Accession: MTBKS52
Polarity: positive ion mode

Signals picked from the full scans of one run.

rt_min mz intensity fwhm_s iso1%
7.01 130.014 1.0e1 13 -
7.02 159.970 1.7e1 7 -
7.02 145.942 1.6e1 5 -
7.02 143.964 1.4e1 8 -
7.03 111.985 2.5e1 16 -
7.04 498.153 1.1e1 4 -
7.04 114.974 1.6e1 9 -
7.04 126.972 7.9e0 5 -
7.05 102.095 1.9e1 6 -
7.05 158.011 1.6e1 4 -
7.07 186.961 4.8e1 7 -
7.07 258.891 1.3e1 3 -
7.08 110.022 2.5e1 12 -
7.08 430.011 8.5e0 4 -
7.09 112.962 2.4e1 3 -
7.09 169.981 2.0e1 8 -
7.10 117.937 1.0e1 11 -
7.15 112.964 1.6e1 4 -
7.15 383.164 4.7e1 4 -
7.15 112.959 1.7e1 9 -
7.15 386.164 1.2e1 4 -
7.16 149.136 3.9e1 4 -
7.16 365.152 3.3e1 3 -
7.16 135.119 1.3e1 5 -
7.17 266.067 5.8e1 4 -
7.17 294.225 5.1e1 4 -
7.17 385.165 4.1e1 3 -
7.17 235.180 1.9e1 4 -
7.20 558.168 8.1e0 5 -
7.20 113.018 1.0e1 4 -
7.21 497.158 2.9e1 7 -
7.21 169.981 1.5e1 4 -
7.22 186.962 5.2e1 34 12
7.23 111.523 1.2e1 14 -
7.24 102.093 1.8e1 13 -
7.24 498.164 8.1e0 5 -
7.25 184.994 1.5e1 3 -
7.26 130.010 8.1e0 10 -
7.26 112.519 9.1e0 8 -
7.26 137.990 7.9e0 5 -
7.28 154.999 2.6e1 12 -
7.30 114.974 1.2e1 5 -
7.31 145.936 1.9e1 8 -
7.31 208.959 7.8e0 5 -
7.33 159.970 1.4e1 11 -
7.34 236.945 9.1e0 3 -
7.35 112.958 1.6e1 4 -
7.36 100.511 2.0e1 30 -
7.38 111.987 2.8e1 18 -
7.38 158.011 1.3e1 6 -
7.39 115.967 2.3e1 12 -
7.41 111.520 1.1e1 3 -
7.42 127.047 1.1e1 4 -
7.42 102.089 1.0e1 6 -
7.44 131.976 8.1e0 11 -
7.45 140.959 9.1e0 3 -
7.46 112.018 5.3e1 16 -
7.46 117.940 1.1e1 5 -
7.48 111.988 2.2e1 7 -
7.48 111.525 1.3e1 5 -
7.48 102.093 1.5e1 8 -
7.50 112.960 1.7e1 9 -
7.51 115.969 2.4e1 11 -
7.51 169.980 1.4e1 5 -
7.52 323.088 1.9e1 5 -
7.53 165.132 3.9e1 4 13
7.53 139.997 1.7e1 4 -
7.53 110.021 3.0e1 33 -
7.53 112.518 9.1e0 4 -
7.54 147.121 4.1e1 5 -
7.54 112.965 1.8e1 7 -
7.54 285.065 1.3e1 5 -
7.56 114.972 1.0e1 3 -
7.58 172.000 1.5e1 6 -
7.59 159.123 1.9e1 5 -
7.59 160.124 8.1e0 3 -
7.60 385.178 5.6e1 4 -
7.60 128.957 5.3e1 13 -
7.60 387.182 3.8e1 4 -
7.60 717.419 3.8e1 2 -
7.60 354.248 1.7e1 5 -
7.60 169.984 1.5e1 7 -
7.60 135.121 1.5e1 5 -
7.60 167.149 1.4e1 9 -
7.60 125.096 9.1e0 4 -
7.61 149.136 4.8e1 5 -
7.61 296.243 3.3e1 4 -
7.61 213.154 2.1e1 5 -
7.62 389.182 2.1e1 5 -
7.63 598.337 3.4e1 3 -
7.63 159.965 1.3e1 11 -
7.64 599.331 2.2e1 3 -
7.64 102.091 1.0e1 4 -
7.64 158.008 1.8e1 6 -
7.65 111.985 1.9e1 7 -
7.65 143.963 1.2e1 4 -
7.65 117.964 1.1e1 11 -
7.66 145.938 1.3e1 3 -
7.68 100.510 1.4e1 4 -
7.68 369.023 1.3e1 4 -
7.68 113.021 8.1e0 5 -
7.70 268.088 3.2e1 5 -
7.70 105.073 1.6e1 3 -
7.70 297.111 9.1e0 5 -
7.70 121.108 1.7e1 4 -
7.71 271.089 6.3e1 6 24
7.71 180.152 6.1e1 6 -
7.71 162.142 4.7e1 4 -
7.71 135.123 3.2e1 5 -
7.71 119.092 3.1e1 3 -
7.71 155.001 2.4e1 8 -
7.72 133.106 3.0e1 9 -
7.72 239.069 2.2e1 4 -
7.74 111.521 1.2e1 6 -
7.74 113.014 9.2e0 5 -
7.75 112.964 1.5e1 5 -
7.78 143.969 1.5e1 7 -
7.79 143.962 1.6e1 6 -
7.79 130.016 9.3e0 4 -
7.81 159.966 1.9e1 6 -
7.81 115.966 1.9e1 7 -
7.81 145.936 1.9e1 4 -
7.81 117.933 9.1e0 4 -
7.81 186.964 3.9e1 7 -
7.81 112.959 1.6e1 13 -
7.81 113.019 9.1e0 10 -
7.83 186.961 4.6e1 7 -
7.85 111.987 2.4e1 14 -
7.87 102.094 1.6e1 12 -
7.87 114.973 1.4e1 5 -
7.87 140.996 1.2e1 6 -
7.88 182.987 2.2e1 4 -
7.89 201.006 1.1e1 6 -
7.91 241.889 1.5e1 8 -
7.92 115.971 2.4e1 6 -
7.92 112.520 9.1e0 11 -
7.92 275.209 8.1e0 9 -
7.93 257.232 4.1e1 6 -
7.93 156.970 8.9e0 5 -
7.94 682.279 1.4e1 5 -
7.94 603.375 9.1e0 4 -
7.95 684.257 1.2e1 5 -
7.95 117.968 1.0e1 5 -
7.95 312.130 8.1e0 2 -
7.96 283.251 3.2e1 6 17
7.96 680.295 2.5e1 4 -
7.96 258.896 1.4e1 5 -
7.96 485.300 1.0e1 3 -
7.97 639.253 5.3e1 6 -
7.97 547.284 1.5e1 5 -
7.97 112.964 1.5e1 10 -
7.97 176.972 8.1e0 4 -
7.98 636.242 1.7e1 6 59
7.98 145.930 1.2e1 4 -
7.99 115.966 2.6e1 5 -
7.99 547.302 1.9e1 4 -
7.99 102.023 1.0e1 3 -
8.01 111.520 1.3e1 5 -
8.03 159.966 1.7e1 11 -
8.03 143.964 1.3e1 3 -
8.04 130.011 1.0e1 5 -
8.05 139.992 2.4e1 10 -
8.06 186.961 5.2e1 8 -
8.07 154.999 1.9e1 11 -
8.08 113.019 1.2e1 11 -
8.09 176.982 8.7e0 5 -
8.12 111.989 2.5e1 3 -
8.12 171.997 1.8e1 14 -
8.13 100.511 2.2e1 26 -
8.14 186.965 5.3e1 3 -
8.14 115.969 2.5e1 11 -
8.14 112.966 1.9e1 6 -
8.14 117.940 1.4e1 3 -
8.16 159.970 2.3e1 4 -
8.16 111.522 1.3e1 5 -
8.16 149.030 1.2e1 5 -
8.17 156.968 1.3e1 5 -
8.19 112.019 5.4e1 20 -
8.19 102.091 1.6e1 3 -
8.19 112.519 7.8e0 4 -
8.23 100.509 2.3e1 5 -
8.24 143.957 1.3e1 4 -
8.24 186.962 5.8e1 8 -
8.26 128.957 5.9e1 31 -
8.27 228.199 2.7e1 4 -
8.27 112.962 1.7e1 19 -
8.28 111.525 1.6e1 12 -
8.29 117.958 1.6e1 4 -
8.30 228.201 2.9e1 4 -
8.30 169.978 1.7e1 3 -
8.30 139.995 2.3e1 6 -
8.30 115.965 1.8e1 5 -
8.32 193.167 8.1e0 6 -
8.33 112.522 9.1e0 7 -
8.35 145.932 1.1e1 5 -
8.35 153.984 8.1e0 4 -
8.35 169.979 1.9e1 3 -
8.37 228.196 2.1e1 3 -
8.37 139.986 2.0e1 3 -
8.37 156.975 1.6e1 2 -
